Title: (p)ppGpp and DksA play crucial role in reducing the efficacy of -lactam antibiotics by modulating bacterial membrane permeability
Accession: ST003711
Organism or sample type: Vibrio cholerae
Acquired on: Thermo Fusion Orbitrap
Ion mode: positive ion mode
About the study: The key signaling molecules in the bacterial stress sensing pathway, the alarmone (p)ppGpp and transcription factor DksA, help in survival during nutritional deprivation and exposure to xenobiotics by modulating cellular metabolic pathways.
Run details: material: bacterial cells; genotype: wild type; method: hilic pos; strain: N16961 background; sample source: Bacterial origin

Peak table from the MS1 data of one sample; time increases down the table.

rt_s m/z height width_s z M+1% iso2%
770 510.677 6.2e3 60 - - -
772 195.123 1.5e4 34 - - -
772 376.788 7.7e3 343 - - -
772 142.123 6.4e3 20 - - -
776 137.046 6.4e3 46 - - -
776 101.107 6.2e3 68 - - -
776 289.777 6.1e3 60 - - -
776 133.079 5.8e3 110 - - -
777 179.064 8.4e3 247 - - -
779 684.203 6.0e3 18 - - -
781 326.851 6.2e3 53 - - -
781 611.185 5.9e3 45 - - -
781 129.066 5.5e3 22 - - -
783 128.107 6.4e3 85 - - -
783 570.680 6.3e3 124 - - -
783 181.122 5.6e3 12 - - -
783 363.710 5.6e3 43 - - -
783 97.076 5.5e3 23 - - -
783 238.165 5.5e3 32 - - -
785 306.243 8.0e3 430 - - -
786 421.322 6.4e3 23 - - -
786 269.248 6.3e3 41 - - -
786 306.264 6.3e3 39 - - -
786 355.012 5.9e3 45 - - -
788 457.272 6.3e3 163 - - -
788 510.677 6.1e3 93 - - -
788 388.342 6.0e3 27 - - -
790 162.076 5.6e3 51 - - -
792 144.066 6.5e3 23 - - -
793 207.159 6.9e3 151 - - -
793 252.919 6.6e3 43 - - -
793 500.627 5.9e3 23 - - -
795 123.085 6.2e3 34 - - -
795 183.138 6.0e3 13 - - -
797 203.081 4.3e4 7 - - -
797 200.184 6.7e3 77 - - -
797 106.065 6.0e3 45 - - -
797 238.165 5.7e3 16 - - -
799 199.001 5.6e3 91 - - -
801 138.066 5.8e3 27 - - -
801 274.246 5.6e3 48 - - -
803 195.123 1.6e4 48 - - -
803 127.075 6.4e3 98 - - -
803 89.071 6.0e3 23 - - -
803 538.162 5.8e3 20 - - -
803 118.065 5.4e3 36 - - -
806 282.279 8.2e3 517 - - -
806 99.055 7.5e3 471 - - -
806 434.747 6.8e3 130 - - -
806 310.820 6.0e3 25 - - -
806 137.046 5.6e3 28 - - -
806 390.718 5.4e3 39 - - -
808 200.894 6.7e3 105 - - -
810 289.777 6.0e3 94 - - -
810 179.128 5.7e3 41 - - -
811 277.265 2.5e4 762 - - -
811 97.076 6.6e3 62 - - -
813 181.028 5.8e4 570 - - -
813 252.863 6.7e3 139 - - -
813 520.629 6.0e3 45 - - -
813 173.092 5.9e3 224 - - -
813 227.175 5.7e3 23 - - -
815 284.779 7.3e3 172 - - -
815 104.079 6.5e3 53 - - -
815 269.248 5.8e3 11 - - -
817 427.378 9.0e3 247 - - -
819 110.071 6.8e3 167 - - -
819 141.005 6.6e3 77 - - -
819 213.149 6.0e3 27 - - -
819 127.050 5.7e3 30 - - -
822 390.660 6.3e3 89 - - -
822 137.071 5.9e3 46 - - -
824 372.319 6.4e3 98 - - -
826 177.879 7.4e3 27 - - -
826 166.052 6.8e3 206 - - -
826 360.709 6.0e3 25 - - -
826 128.107 5.6e3 23 - - -
829 572.677 5.5e3 52 - - -
831 141.066 8.7e3 416 - - -
831 144.066 7.5e3 96 - - -
835 209.154 6.9e3 68 - - -
835 118.065 5.9e3 23 - - -
836 289.274 3.1e4 764 - - -
836 180.872 6.9e3 114 - - -
836 488.551 6.6e3 75 - - -
836 170.859 6.5e3 35 - - -
836 253.180 6.3e3 12 - - -
836 536.603 5.8e3 105 - - -
838 266.839 7.9e3 314 - - -
838 436.647 6.5e3 78 - - -
838 141.114 6.2e3 41 - - -
838 406.744 5.8e3 156 - - -
838 227.175 5.5e3 12 - - -
840 684.203 5.7e3 48 - - -
840 323.299 5.6e3 25 - - -
842 309.227 5.6e3 43 - - -
842 299.258 5.6e3 16 - - -
843 111.067 7.4e3 243 - - -
843 584.609 5.4e3 32 - - -
845 188.128 9.8e3 405 - - -
845 126.066 6.0e3 39 - - -
845 190.107 5.5e3 43 - - -
847 75.100 6.4e3 20 - - -
847 234.917 6.4e3 85 - - -
849 380.707 7.2e3 60 - - -
849 219.174 6.6e3 92 - - -
849 570.680 5.4e3 78 - - -
852 200.184 6.2e3 106 - - -
856 141.164 2.0e4 733 - - -
856 252.919 6.7e3 208 - - -
858 71.086 1.6e4 771 - - -
858 158.922 7.1e3 185 - - -
858 186.149 5.8e3 12 - - -
858 474.603 5.6e3 14 - - -
859 195.123 1.5e4 20 - - -
859 127.050 7.0e3 44 - - -
859 236.113 5.9e3 28 - - -
863 328.736 8.5e3 224 - - -
863 212.842 7.0e3 69 - - -
863 114.106 5.7e3 11 - - -
863 469.277 5.5e3 30 - - -
865 162.076 6.9e3 122 - - -
865 421.322 5.8e3 71 - - -
865 283.263 5.4e3 34 - - -
866 286.238 9.3e3 151 - - -
868 137.071 6.5e3 55 - - -
870 180.978 8.7e3 460 - - -
870 145.134 8.5e3 367 - - -
870 394.347 6.9e3 62 - - -
870 122.097 5.6e3 62 - - -
874 195.123 1.6e4 21 - - -
874 450.721 5.4e3 11 - - -
875 372.319 6.1e3 37 - - -
875 312.762 5.8e3 43 - - -
877 164.136 1.2e4 728 - - -
877 199.001 5.5e3 16 - - -
879 276.253 9.5e3 34 - - -
879 190.823 6.2e3 14 - - -
879 269.248 5.9e3 14 - - -
879 126.091 5.6e3 62 - - -
881 355.012 6.0e3 101 - - -
881 326.851 6.0e3 51 - - -
881 372.830 5.8e3 16 - - -
881 248.186 5.7e3 60 - - -
881 202.107 5.6e3 28 - - -
884 175.133 1.5e4 55 - - -
884 283.263 6.6e3 37 - - -
884 127.112 6.4e3 57 - - -
886 472.577 8.0e3 130 - - -
886 302.869 5.4e3 9 - - -
888 196.952 1.5e4 520 - - -
888 160.046 7.1e3 162 - - -
888 107.086 6.1e3 117 - - -
888 488.551 5.9e3 12 - - -
890 348.759 5.7e3 27 - - -
895 199.133 6.5e3 32 - - -
897 176.093 9.1e3 99 - - -
897 99.117 8.2e3 746 - - -
897 368.862 6.7e3 55 - - -
897 436.647 6.1e3 43 - - -
897 334.865 5.9e3 46 - - -
898 280.950 6.0e3 9 - - -
898 544.512 5.5e3 18 - - -
900 90.055 1.5e4 748 - - -
900 155.143 1.1e4 64 - - -
900 276.253 1.1e4 18 - - -
900 191.128 6.6e3 167 - - -
900 235.190 6.6e3 89 - - -
900 289.141 5.9e3 62 - - -
902 264.253 1.8e4 732 - - -
902 346.740 6.6e3 20 - - -
902 170.859 5.8e3 23 - - -
902 372.319 5.4e3 30 - - -
904 270.885 8.0e3 382 - - -
905 171.102 6.5e3 117 - - -
905 225.185 5.7e3 21 - - -
905 408.741 5.6e3 9 - - -
907 323.299 7.0e3 16 - - -
907 262.978 5.6e3 89 - - -
909 185.092 7.9e3 44 - - -
911 199.039 1.6e4 502 - - -
911 170.118 6.8e3 114 - - -
911 297.240 6.6e3 23 - - -
913 268.831 1.6e4 751 - - -
913 378.675 7.5e3 44 - - -
914 287.780 7.2e3 51 - - -
916 122.089 8.4e3 245 - - -
916 167.048 7.0e3 332 - - -
916 378.681 6.5e3 76 - - -
916 484.653 5.9e3 35 - - -
916 282.840 5.7e3 53 - - -
916 450.721 5.5e3 75 - - -
918 236.831 5.9e3 55 - - -
920 97.076 6.3e3 73 - - -
920 177.055 5.9e3 69 - - -
920 306.740 5.4e3 37 - - -
923 86.097 7.0e3 170 - - -
923 684.203 6.1e3 98 - - -
923 436.647 5.8e3 112 - - -
925 195.123 1.2e4 9 - - -
925 234.917 7.5e3 53 - - -
925 126.066 6.1e3 71 - - -
925 213.149 5.9e3 21 - - -
925 129.091 5.6e3 23 - - -
925 213.207 5.5e3 87 - - -
927 253.180 5.8e3 103 - - -
929 421.322 6.8e3 90 - - -
929 546.653 6.6e3 130 - - -
929 195.977 6.1e3 16 - - -
930 174.160 2.1e4 233 - - -
930 368.862 5.6e3 41 - - -
932 394.347 5.5e3 25 - - -
934 146.081 1.4e4 584 - - -
934 306.264 7.2e3 165 - - -
934 177.112 6.9e3 105 - - -
934 472.577 6.0e3 158 - - -
936 118.065 5.8e3 28 - - -
936 116.098 5.7e3 27 - - -
936 191.128 5.7e3 57 - - -
937 294.929 2.6e4 481 - - -
937 176.093 8.6e3 23 - - -
937 346.741 5.6e3 51 - - -
939 195.123 1.4e4 14 - - -
939 144.102 8.6e3 701 - - -
939 106.086 6.9e3 192 - - -
939 199.133 5.9e3 57 - - -
939 129.066 5.8e3 82 - - -
941 323.299 5.8e3 21 - - -
943 183.061 1.4e4 421 - - -
946 272.258 5.5e3 18 - - -
948 218.943 7.3e3 176 - - -
948 309.227 6.6e3 165 - - -
948 239.201 6.0e3 18 - - -
952 334.303 7.0e3 27 - - -
953 195.123 1.5e4 20 - - -
953 185.117 8.7e3 401 - - -
953 262.978 6.7e3 158 - - -
953 410.720 6.2e3 153 - - -
955 328.736 6.5e3 71 - - -
955 160.097 6.4e3 28 - - -
955 248.186 6.1e3 11 - - -
955 126.066 5.7e3 34 - - -
955 229.144 5.4e3 32 - - -
957 398.644 7.5e3 87 - - -
957 392.652 6.9e3 80 - - -
957 179.128 5.9e3 76 - - -
957 323.299 5.9e3 62 - - -
957 137.071 5.7e3 43 - - -
959 176.023 1.2e4 296 - - -
959 176.093 8.2e3 14 - - -
959 388.720 6.3e3 14 - - -
959 75.092 5.6e3 55 - - -
960 187.133 5.8e3 16 - - -
962 211.169 6.8e3 280 - - -
962 170.859 5.6e3 37 - - -
966 202.107 6.0e3 44 - - -
966 201.149 5.7e3 44 - - -
968 195.123 1.5e4 18 - - -
968 252.863 5.9e3 128 - - -
969 217.107 2.6e4 666 - - -
969 326.851 6.4e3 245 - - -
969 372.319 6.0e3 105 - - -
969 408.741 5.5e3 23 - - -
971 263.249 1.0e4 131 - - -
971 236.831 5.9e3 30 - - -
971 484.076 5.9e3 46 - - -
971 126.091 5.6e3 59 - - -
973 127.075 8.6e3 124 - - -
973 202.056 8.1e3 252 - - -
973 185.092 6.1e3 78 - - -
973 142.123 5.7e3 44 - - -
975 200.023 8.0e4 518 1 10 -
975 126.055 9.9e3 204 - - -
975 355.012 5.8e3 105 - - -
975 152.071 5.7e3 43 - - -
976 226.159 8.0e3 414 - - -
976 202.144 6.0e3 39 - - -
978 124.024 1.0e4 362 - - -
978 276.253 8.7e3 64 - - -
978 536.603 5.6e3 14 - - -
980 142.086 8.5e3 226 - - -
980 324.712 6.3e3 66 - - -
980 289.777 5.7e3 18 - - -
980 100.022 5.6e3 60 - - -
982 107.086 7.6e3 270 - - -
984 176.093 7.3e3 25 - - -
984 290.277 7.1e3 261 - - -
985 297.240 7.2e3 57 - - -
985 488.551 6.1e3 48 - - -
985 286.803 5.8e3 48 - - -
985 139.087 5.7e3 9 - - -
985 484.653 5.5e3 32 - - -
987 114.076 6.6e3 73 - - -
987 284.779 6.5e3 75 - - -
989 180.159 1.7e4 723 - - -
989 160.097 6.8e3 170 - - -
989 141.005 5.8e3 28 - - -
991 195.123 1.4e4 34 - - -
991 171.102 8.0e3 130 - - -
994 176.093 8.9e3 30 - - -
994 394.347 6.0e3 53 - - -
994 398.644 6.0e3 11 - - -
994 346.740 5.5e3 18 - - -
994 151.975 5.5e3 29 - - -
996 159.102 7.0e3 20 - - -
996 312.761 6.5e3 57 - - -
996 169.086 5.9e3 73 - - -
998 276.253 1.0e4 30 - - -
998 269.211 9.2e3 351 - - -
998 79.054 6.3e3 153 - - -
998 289.141 6.0e3 76 - - -
998 562.627 5.8e3 25 - - -
998 253.216 5.7e3 23 - - -
999 139.075 2.2e4 369 - - -
999 183.138 7.7e3 208 - - -
999 126.091 6.4e3 78 - - -
1001 135.117 5.7e3 18 - - -
1007 195.138 5.4e3 147 - - -
1008 125.096 1.3e4 289 - - -
1008 95.086 7.6e3 167 - - -
1008 345.087 5.6e3 27 - - -
1010 116.071 2.3e4 604 - - -
1010 136.105 1.1e4 758 - - -
1010 256.264 9.4e3 325 - - -
1010 115.098 6.4e3 55 - - -
1012 234.917 6.2e3 60 - - -
1012 187.097 5.6e3 21 - - -
1014 133.086 1.9e4 279 - - -
1014 136.076 1.4e4 302 - - -
1014 151.112 9.8e3 305 - - -
1014 328.736 6.3e3 48 - - -
1014 133.079 6.0e3 62 - - -
1016 181.122 8.0e3 373 - - -
1016 299.258 7.7e3 156 - - -
1016 136.112 5.5e3 18 - - -
1017 218.034 1.7e4 293 - - -
1017 102.055 1.1e4 728 - - -
1017 144.066 9.2e3 263 - - -
1017 200.128 8.4e3 714 - - -
1017 421.322 5.9e3 60 - - -
1017 282.840 5.6e3 34 - - -
1019 195.123 1.6e4 9 - - -
1019 173.117 8.0e3 339 - - -
1019 97.076 6.7e3 32 - - -
1021 394.347 6.0e3 27 - - -
1021 172.097 5.7e3 62 - - -
1023 302.869 5.9e3 50 - - -
1023 113.096 5.6e3 37 - - -
1024 143.082 7.8e3 373 - - -
1024 137.065 5.5e3 27 - - -
1024 406.744 5.5e3 32 - - -
1026 113.060 8.7e3 268 - - -
1026 209.154 8.6e3 330 - - -
1026 444.405 8.3e3 373 - - -
1026 152.071 6.3e3 126 - - -
1026 414.618 6.3e3 41 - - -
1026 114.106 6.0e3 43 - - -
1026 169.086 6.0e3 50 - - -
1026 191.128 5.6e3 43 - - -
1028 484.076 6.7e3 27 - - -
1030 184.045 2.9e4 348 - - -
1030 176.093 7.7e3 28 - - -
1030 283.225 6.5e3 76 - - -
1030 204.123 6.2e3 9 - - -
1032 132.066 1.3e4 478 - - -
1032 259.213 9.3e3 68 - - -
1032 219.174 8.3e3 163 - - -
1033 297.169 1.4e4 66 - - -
1033 163.039 8.4e3 286 - - -
1033 127.050 6.0e3 68 - - -
1035 109.101 1.2e4 273 - - -
1035 282.279 7.2e3 192 - - -
1035 280.950 6.4e3 37 - - -
1035 151.975 5.9e3 11 - - -
1037 123.085 8.6e3 261 - - -
1037 174.113 8.5e3 582 - - -
1037 207.159 5.5e3 35 - - -
1039 152.128 2.0e4 321 - - -
1039 195.123 1.4e4 27 - - -
1040 142.086 8.8e3 153 - - -
1040 286.803 5.9e3 25 - - -
1040 398.644 5.6e3 37 - - -
1042 286.777 7.1e3 48 - - -
1042 86.097 6.8e3 169 - - -
1042 229.143 5.8e3 30 - - -
1044 158.013 6.0e4 545 - - -
1044 85.101 2.5e4 764 - - -
1044 142.035 1.9e4 458 - - -
1044 138.055 7.5e3 384 - - -
1044 376.788 5.5e3 28 - - -
1046 75.055 1.6e4 561 - - -
1046 546.653 6.6e3 11 - - -
1046 155.082 6.1e3 55 - - -
1046 252.863 5.5e3 73 - - -
1046 239.201 5.4e3 18 - - -
1048 137.025 6.2e3 43 - - -
1048 141.114 5.8e3 14 - - -
1048 81.017 5.6e3 37 - - -
1048 289.141 5.6e3 32 - - -
1049 360.717 7.0e3 140 - - -
